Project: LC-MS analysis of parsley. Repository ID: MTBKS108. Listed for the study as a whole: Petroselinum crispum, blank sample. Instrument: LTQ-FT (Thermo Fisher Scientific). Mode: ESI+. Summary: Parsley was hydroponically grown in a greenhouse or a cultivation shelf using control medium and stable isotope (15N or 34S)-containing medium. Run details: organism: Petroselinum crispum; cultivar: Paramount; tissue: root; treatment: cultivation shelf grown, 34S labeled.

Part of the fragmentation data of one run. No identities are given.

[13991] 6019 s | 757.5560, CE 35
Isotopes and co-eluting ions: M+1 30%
335.386 (Intensität 676) 409.220 (Intensität 586)
417.514 (Intensität 679) 493.363 (Intensität 1044)
495.039 (Intensität 766) 501.414 (Intensität 2424)
506.727 (Intensität 676) 519.413 (Intensität 990)
528.210 (Intensität 630) 529.612 (Intensität 812)
537.629 (Intensität 721) 545.845 (Intensität 1081)
551.194 (Intensität 1040) 551.844 (Intensität 587)
581.392 (Intensität 637) 585.606 (Intensität 1220)
603.862 (Intensität 632) 621.803 (Intensität 767)
665.333 (Intensität 948) 697.121 (Intensität 720)
700.273 (Intensität 767) 708.621 (Intensität 674)
721.462 (Intensität 721) 722.626 (Intensität 721)
737.891 (Intensität 721) 738.604 (Intensität 7109)
739.495 (Intensität 10000) 740.468 (Intensität 4250)

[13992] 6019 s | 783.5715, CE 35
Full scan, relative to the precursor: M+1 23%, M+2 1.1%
365.295 (Intensität 1104) 381.102 (Intensität 1667)
447.238 (Intensität 1476) 503.558 (Intensität 2213)
523.587 (Intensität 1318) 529.452 (Intensität 2213)
531.597 (Intensität 2632) 543.464 (Intensität 1940)
544.805 (Intensität 1108) 599.732 (Intensität 1316)
647.924 (Intensität 1179) 665.136 (Intensität 1177)
667.666 (Intensität 2832) 668.587 (Intensität 2913)
669.849 (Intensität 1455) 679.385 (Intensität 1246)
681.233 (Intensität 1586) 703.114 (Intensität 1177)
711.632 (Intensität 1661) 715.415 (Intensität 2417)
739.555 (Intensität 1385) 741.621 (Intensität 2000)
742.317 (Intensität 1172) 746.935 (Intensität 3113)
747.656 (Intensität 1642) 751.231 (Intensität 1316)
764.473 (Intensität 10000) 765.524 (Intensität 9790)

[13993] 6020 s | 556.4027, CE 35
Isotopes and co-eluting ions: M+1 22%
181.130 (Intensität 599) 188.902 (Intensität 671)
208.944 (Intensität 814) 244.114 (Intensität 601)
315.136 (Intensität 600) 331.234 (Intensität 1166)
335.241 (Intensität 601) 338.189 (Intensität 706)
353.421 (Intensität 601) 359.331 (Intensität 713)
363.375 (Intensität 1307) 369.057 (Intensität 600)
371.363 (Intensität 954) 376.218 (Intensität 1583)
410.280 (Intensität 635) 411.316 (Intensität 1591)
447.320 (Intensität 741) 464.272 (Intensität 811)
467.493 (Intensität 2360) 485.483 (Intensität 4292)
503.446 (Intensität 10000) 507.214 (Intensität 1866)
510.030 (Intensität 669) 511.701 (Intensität 1129)
521.314 (Intensität 671) 537.450 (Intensität 8135)
538.576 (Intensität 9653) 539.475 (Intensität 3936)

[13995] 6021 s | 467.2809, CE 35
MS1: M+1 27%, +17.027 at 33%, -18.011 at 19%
353.186 (Intensität 10000) 418.306 (Intensität 698)
421.348 (Intensität 997) 439.418 (Intensität 696)
449.316 (Intensität 1076)

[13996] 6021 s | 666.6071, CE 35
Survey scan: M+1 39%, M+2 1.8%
218.964 (Intensität 676) 270.949 (Intensität 562)
302.831 (Intensität 605) 308.261 (Intensität 746)
311.143 (Intensität 1083) 327.987 (Intensität 1272)
350.210 (Intensität 599) 413.337 (Intensität 826)
422.248 (Intensität 789) 436.527 (Intensität 563)
472.787 (Intensität 600) 484.538 (Intensität 599)
487.140 (Intensität 567) 496.339 (Intensität 602)
502.801 (Intensität 1237) 537.628 (Intensität 638)
538.387 (Intensität 601) 548.670 (Intensität 526)
560.278 (Intensität 753) 599.525 (Intensität 1241)
602.332 (Intensität 865) 618.443 (Intensität 602)
623.273 (Intensität 902) 626.243 (Intensität 651)
630.773 (Intensität 3027) 636.480 (Intensität 682)
648.490 (Intensität 10000) 649.344 (Intensität 1591)

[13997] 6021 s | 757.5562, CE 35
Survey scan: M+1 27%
361.252 (Intensität 1099) 478.555 (Intensität 1484)
484.040 (Intensität 987) 497.530 (Intensität 934)
501.472 (Intensität 1202) 523.542 (Intensität 1037)
525.443 (Intensität 1044) 547.622 (Intensität 989)
553.325 (Intensität 1482) 588.526 (Intensität 825)
603.253 (Intensität 1377) 606.325 (Intensität 1063)
628.702 (Intensität 1533) 643.644 (Intensität 2079)
658.397 (Intensität 1044) 676.528 (Intensität 1538)
681.936 (Intensität 1542) 692.995 (Intensität 839)
711.587 (Intensität 2908) 712.536 (Intensität 1647)
720.626 (Intensität 932) 721.613 (Intensität 1759)
722.558 (Intensität 1429) 724.362 (Intensität 1702)
738.515 (Intensität 5420) 739.505 (Intensität 10000)
740.699 (Intensität 1422) 746.976 (Intensität 901)

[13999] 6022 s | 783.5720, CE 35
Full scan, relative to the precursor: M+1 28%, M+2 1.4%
287.312 (Intensität 660) 311.082 (Intensität 768)
317.244 (Intensität 814) 330.888 (Intensität 762)
332.037 (Intensität 1013) 367.408 (Intensität 1580)
405.393 (Intensität 711) 441.205 (Intensität 710)
452.254 (Intensität 1273) 497.508 (Intensität 1317)
503.302 (Intensität 1826) 508.525 (Intensität 1124)
521.236 (Intensität 762) 529.476 (Intensität 1165)
589.006 (Intensität 1528) 653.867 (Intensität 917)
661.254 (Intensität 865) 664.663 (Intensität 882)
667.644 (Intensität 711) 681.785 (Intensität 1427)
693.496 (Intensität 661) 739.247 (Intensität 661)
747.352 (Intensität 808) 751.292 (Intensität 1114)
753.980 (Intensität 864) 764.435 (Intensität 5527)
765.327 (Intensität 10000) 774.155 (Intensität 667)

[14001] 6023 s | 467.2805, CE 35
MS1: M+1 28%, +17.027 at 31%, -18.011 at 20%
353.209 (Intensität 10000) 418.385 (Intensität 589)
421.381 (Intensität 1077) 439.429 (Intensität 583)
449.272 (Intensität 1061)

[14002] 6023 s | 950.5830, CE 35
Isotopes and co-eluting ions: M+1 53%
524.347 (Intensität 4808) 538.329 (Intensität 6510)
619.566 (Intensität 6668) 672.313 (Intensität 6078)
697.832 (Intensität 7399) 699.145 (Intensität 10000)
765.362 (Intensität 6531) 803.395 (Intensität 3476)
819.819 (Intensität 4784) 890.600 (Intensität 6095)
891.901 (Intensität 5216) 903.875 (Intensität 3905)
930.351 (Intensität 4351) 933.013 (Intensität 8339)
933.817 (Intensität 5652)

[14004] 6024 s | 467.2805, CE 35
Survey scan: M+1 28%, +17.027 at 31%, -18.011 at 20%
353.186 (Intensität 10000) 354.238 (Intensität 8047)
418.262 (Intensität 803) 419.382 (Intensität 887)
421.423 (Intensität 829) 422.367 (Intensität 1428)
437.270 (Intensität 447) 439.384 (Intensität 847)
440.453 (Intensität 476) 449.349 (Intensität 1010)
450.390 (Intensität 1580)

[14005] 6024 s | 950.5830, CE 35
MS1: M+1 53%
399.184 (Intensität 3142) 431.166 (Intensität 10000)
475.025 (Intensität 2939) 534.947 (Intensität 1964)
558.478 (Intensität 1432) 593.540 (Intensität 2742)
659.123 (Intensität 3721) 663.494 (Intensität 2620)
683.444 (Intensität 2158) 686.721 (Intensität 1010)
744.518 (Intensität 3923) 763.463 (Intensität 1565)
782.822 (Intensität 1594) 812.311 (Intensität 2549)
890.390 (Intensität 2942) 903.514 (Intensität 1768)
905.361 (Intensität 1570) 906.602 (Intensität 2747)
907.813 (Intensität 2549) 915.797 (Intensität 1765)
933.559 (Intensität 8813) 934.893 (Intensität 5293)
935.927 (Intensität 9575)

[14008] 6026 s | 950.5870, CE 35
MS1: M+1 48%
650.289 (Intensität 1951) 699.209 (Intensität 2642)
711.324 (Intensität 1395) 713.633 (Intensität 3203)
731.657 (Intensität 1853) 906.722 (Intensität 1251)
918.382 (Intensität 1392) 932.544 (Intensität 10000)

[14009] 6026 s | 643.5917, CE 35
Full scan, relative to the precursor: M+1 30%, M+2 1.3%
297.185 (Intensität 744) 369.207 (Intensität 467)
372.210 (Intensität 779) 392.158 (Intensität 429)
399.685 (Intensität 671) 405.169 (Intensität 432)
406.412 (Intensität 507) 433.338 (Intensität 548)
434.314 (Intensität 663) 442.360 (Intensität 670)
465.015 (Intensität 547) 471.482 (Intensität 1630)
497.398 (Intensität 1477) 527.698 (Intensität 585)
541.456 (Intensität 1050) 542.247 (Intensität 623)
571.749 (Intensität 468) 589.309 (Intensität 513)
592.248 (Intensität 546) 597.072 (Intensität 429)
597.847 (Intensität 1206) 600.124 (Intensität 626)
602.428 (Intensität 507) 607.166 (Intensität 546)
614.885 (Intensität 1411) 615.818 (Intensität 778)
625.571 (Intensität 10000) 634.257 (Intensität 585)

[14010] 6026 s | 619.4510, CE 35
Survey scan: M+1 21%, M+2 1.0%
409.304 (Intensität 10000)

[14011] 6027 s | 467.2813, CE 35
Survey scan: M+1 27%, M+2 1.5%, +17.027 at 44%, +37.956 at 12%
351.157 (Intensität 493) 353.138 (Intensität 9380)
354.286 (Intensität 10000) 418.368 (Intensität 635)
419.395 (Intensität 968) 421.339 (Intensität 704)
422.378 (Intensität 1595) 437.418 (Intensität 676)
439.496 (Intensität 801) 440.441 (Intensität 882)
449.370 (Intensität 1225) 450.456 (Intensität 1599)

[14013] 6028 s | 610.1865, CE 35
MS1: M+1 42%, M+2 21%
221.058 (Intensität 486) 267.096 (Intensität 1865)
281.149 (Intensität 861) 355.062 (Intensität 10000)
371.006 (Intensität 470) 591.413 (Intensität 718)

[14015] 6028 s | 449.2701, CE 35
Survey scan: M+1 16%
175.057 (Intensität 2212) 202.077 (Intensität 2808)
231.175 (Intensität 2825) 233.075 (Intensität 5820)
245.187 (Intensität 1641) 261.145 (Intensität 6396)
271.197 (Intensität 3162) 274.189 (Intensität 2057)
287.205 (Intensität 1716) 297.186 (Intensität 1710)
299.194 (Intensität 10000) 309.098 (Intensität 2024)
311.176 (Intensität 4829) 335.315 (Intensität 9766)
337.347 (Intensität 5640) 351.260 (Intensität 5288)
365.306 (Intensität 3184) 379.292 (Intensität 1674)
393.435 (Intensität 7646) 400.392 (Intensität 3474)
403.412 (Intensität 4185) 405.256 (Intensität 1913)
417.384 (Intensität 2007) 418.322 (Intensität 7188)
419.417 (Intensität 6655) 421.473 (Intensität 6191)
431.417 (Intensität 7876) 434.372 (Intensität 4695)

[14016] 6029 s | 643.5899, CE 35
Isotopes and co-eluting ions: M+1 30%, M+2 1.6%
208.108 (Intensität 925) 257.185 (Intensität 867)
267.244 (Intensität 1331) 286.723 (Intensität 752)
361.359 (Intensität 1219) 392.453 (Intensität 1270)
399.416 (Intensität 927) 407.381 (Intensität 1559)
410.994 (Intensität 1619) 431.501 (Intensität 753)
445.883 (Intensität 1501) 475.232 (Intensität 2032)
477.441 (Intensität 1042) 513.250 (Intensität 1039)
527.231 (Intensität 811) 536.578 (Intensität 926)
539.472 (Intensität 883) 541.037 (Intensität 2544)
546.319 (Intensität 761) 549.590 (Intensität 811)
555.094 (Intensität 754) 583.324 (Intensität 2135)
597.584 (Intensität 1614) 608.617 (Intensität 1328)
611.438 (Intensität 812) 615.459 (Intensität 1095)
625.361 (Intensität 10000) 626.336 (Intensität 2128)

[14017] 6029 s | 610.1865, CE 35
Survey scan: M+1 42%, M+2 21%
221.049 (Intensität 523) 266.998 (Intensität 1688)
268.101 (Intensität 453) 281.170 (Intensität 906)
355.077 (Intensität 10000) 356.142 (Intensität 3652)
370.972 (Intensität 442) 593.333 (Intensität 1000)

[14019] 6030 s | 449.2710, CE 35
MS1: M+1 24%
175.128 (Intensität 2192) 202.053 (Intensität 2712)
217.185 (Intensität 1781) 231.068 (Intensität 2026)
233.074 (Intensität 6255) 261.070 (Intensität 5215)
269.205 (Intensität 1292) 271.199 (Intensität 2242)
273.233 (Intensität 1620) 274.241 (Intensität 2025)
287.224 (Intensität 1979) 299.203 (Intensität 10000)
311.277 (Intensität 3547) 335.218 (Intensität 3108)
337.280 (Intensität 4106) 351.309 (Intensität 5122)
365.313 (Intensität 2021) 390.318 (Intensität 1409)
393.360 (Intensität 8696) 400.393 (Intensität 2930)
403.403 (Intensität 3613) 405.355 (Intensität 1942)
417.341 (Intensität 2338) 418.327 (Intensität 4773)
419.358 (Intensität 4941) 421.377 (Intensität 6943)
431.292 (Intensität 7627) 434.490 (Intensität 3564)

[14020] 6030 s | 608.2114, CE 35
221.148 (Intensität 456) 267.068 (Intensität 1613)
281.201 (Intensität 808) 355.067 (Intensität 10000)
371.058 (Intensität 461) 591.392 (Intensität 529)

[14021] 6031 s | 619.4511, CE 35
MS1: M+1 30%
409.288 (Intensität 10000)

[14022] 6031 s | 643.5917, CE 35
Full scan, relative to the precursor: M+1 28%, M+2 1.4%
259.075 (Intensität 1047) 283.271 (Intensität 1693)
309.885 (Intensität 978) 349.197 (Intensität 966)
371.100 (Intensität 2910) 372.133 (Intensität 1525)
389.344 (Intensität 972) 390.154 (Intensität 995)
391.477 (Intensität 1288) 405.491 (Intensität 2246)
431.957 (Intensität 1613) 446.005 (Intensität 2048)
449.390 (Intensität 1287) 475.407 (Intensität 1047)
503.408 (Intensität 1448) 515.463 (Intensität 1205)
539.825 (Intensität 976) 540.901 (Intensität 3210)
574.676 (Intensität 1128) 580.208 (Intensität 978)
592.596 (Intensität 1064) 593.993 (Intensität 974)
597.625 (Intensität 10000) 599.471 (Intensität 2272)
607.378 (Intensität 1527) 624.891 (Intensität 1927)
625.642 (Intensität 5444) 626.722 (Intensität 4243)

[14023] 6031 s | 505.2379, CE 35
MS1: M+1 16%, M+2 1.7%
151.016 (Intensität 684) 187.009 (Intensität 526)
212.003 (Intensität 526) 248.114 (Intensität 525)
252.900 (Intensität 1049) 254.137 (Intensität 575)
269.109 (Intensität 1263) 282.026 (Intensität 1730)
326.181 (Intensität 1309) 327.268 (Intensität 1307)
332.656 (Intensität 1007) 339.375 (Intensität 1521)
340.239 (Intensität 682) 349.685 (Intensität 526)
365.452 (Intensität 682) 375.171 (Intensität 630)
403.948 (Intensität 526) 441.177 (Intensität 787)
448.419 (Intensität 1632) 459.478 (Intensität 2612)
462.531 (Intensität 787) 463.536 (Intensität 1204)
471.345 (Intensität 951) 476.047 (Intensität 1207)
477.181 (Intensität 1830) 486.441 (Intensität 2458)
487.455 (Intensität 10000) 489.284 (Intensität 526)

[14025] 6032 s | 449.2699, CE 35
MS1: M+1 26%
175.144 (Intensität 2286) 202.015 (Intensität 2084)
217.200 (Intensität 1958) 219.205 (Intensität 1282)
231.188 (Intensität 2408) 233.190 (Intensität 6250)
261.182 (Intensität 4207) 271.174 (Intensität 2771)
273.232 (Intensität 1478) 274.197 (Intensität 1771)
287.189 (Intensität 1924) 299.282 (Intensität 10000)
311.141 (Intensität 2433) 335.203 (Intensität 2025)
337.262 (Intensität 4609) 351.311 (Intensität 3613)
365.293 (Intensität 2426) 379.409 (Intensität 1318)
393.287 (Intensität 9336) 400.478 (Intensität 2499)
403.416 (Intensität 3450) 405.415 (Intensität 1531)
417.327 (Intensität 1575) 418.293 (Intensität 4595)
419.346 (Intensität 5024) 421.275 (Intensität 5269)
431.364 (Intensität 5732) 434.241 (Intensität 5029)

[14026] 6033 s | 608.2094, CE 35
221.146 (Intensität 403) 267.073 (Intensität 1696)
281.092 (Intensität 961) 355.100 (Intensität 10000)
371.046 (Intensität 461)

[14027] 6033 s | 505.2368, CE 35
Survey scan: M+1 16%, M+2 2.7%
217.079 (Intensität 980) 243.288 (Intensität 1079)
277.293 (Intensität 1761) 303.275 (Intensität 1085)
315.387 (Intensität 1766) 318.978 (Intensität 1099)
327.152 (Intensität 1967) 338.305 (Intensität 1768)
349.239 (Intensität 984) 378.337 (Intensität 984)
405.021 (Intensität 1082) 408.816 (Intensität 1293)
412.207 (Intensität 1077) 418.293 (Intensität 887)
421.373 (Intensität 3076) 441.401 (Intensität 801)
443.744 (Intensität 2189) 445.422 (Intensität 1082)
448.426 (Intensität 886) 457.660 (Intensität 899)
460.354 (Intensität 1376) 462.375 (Intensität 883)
463.387 (Intensität 1865) 471.531 (Intensität 1085)
475.791 (Intensität 1274) 486.541 (Intensität 8750)
487.481 (Intensität 10000) 488.546 (Intensität 2355)

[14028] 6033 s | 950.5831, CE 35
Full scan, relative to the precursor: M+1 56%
305.221 (Intensität 1672) 399.707 (Intensität 3171)
503.100 (Intensität 3684) 529.172 (Intensität 2510)
560.897 (Intensität 888) 599.183 (Intensität 1342)
606.777 (Intensität 2347) 654.335 (Intensität 2008)
682.027 (Intensität 2341) 682.708 (Intensität 2006)
692.655 (Intensität 1025) 695.655 (Intensität 1841)
697.524 (Intensität 1506) 782.792 (Intensität 2169)
789.876 (Intensität 2169) 815.418 (Intensität 6333)
820.076 (Intensität 1340) 851.860 (Intensität 2505)
889.645 (Intensität 2341) 891.663 (Intensität 4841)
902.042 (Intensität 2170) 932.042 (Intensität 2004)
932.931 (Intensität 10000) 933.869 (Intensität 4187)

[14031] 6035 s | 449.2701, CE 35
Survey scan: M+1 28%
175.113 (Intensität 2317) 202.126 (Intensität 2800)
217.201 (Intensität 2450) 231.170 (Intensität 2451)
233.077 (Intensität 7422) 261.151 (Intensität 6377)
271.171 (Intensität 3474) 273.210 (Intensität 2255)
274.139 (Intensität 2461) 287.060 (Intensität 2673)
299.178 (Intensität 10000) 300.155 (Intensität 3491)
311.201 (Intensität 3438) 337.310 (Intensität 5229)
351.247 (Intensität 4556) 365.286 (Intensität 3367)
393.328 (Intensität 3875) 394.411 (Intensität 3894)
403.359 (Intensität 2864) 417.497 (Intensität 2240)
418.356 (Intensität 5947) 419.350 (Intensität 7910)
420.317 (Intensität 3442) 421.324 (Intensität 5420)
422.430 (Intensität 2854) 431.366 (Intensität 5303)
432.460 (Intensität 3870) 434.380 (Intensität 2321)

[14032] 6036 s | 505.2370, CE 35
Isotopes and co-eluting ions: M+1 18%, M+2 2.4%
165.083 (Intensität 1033) 169.054 (Intensität 1881)
171.195 (Intensität 943) 201.142 (Intensität 943)
239.087 (Intensität 1180) 243.302 (Intensität 1571)
278.103 (Intensität 1100) 279.219 (Intensität 1022)
295.350 (Intensität 787) 325.305 (Intensität 1025)
327.198 (Intensität 1656) 349.262 (Intensität 877)
388.221 (Intensität 802) 421.394 (Intensität 865)
431.261 (Intensität 787) 441.532 (Intensität 864)
442.911 (Intensität 1494) 445.402 (Intensität 2510)
446.291 (Intensität 2039) 447.307 (Intensität 2272)
458.385 (Intensität 1809) 459.474 (Intensität 3608)
468.064 (Intensität 891) 476.415 (Intensität 862)
479.255 (Intensität 943) 486.503 (Intensität 5093)
487.389 (Intensität 10000) 488.195 (Intensität 1332)
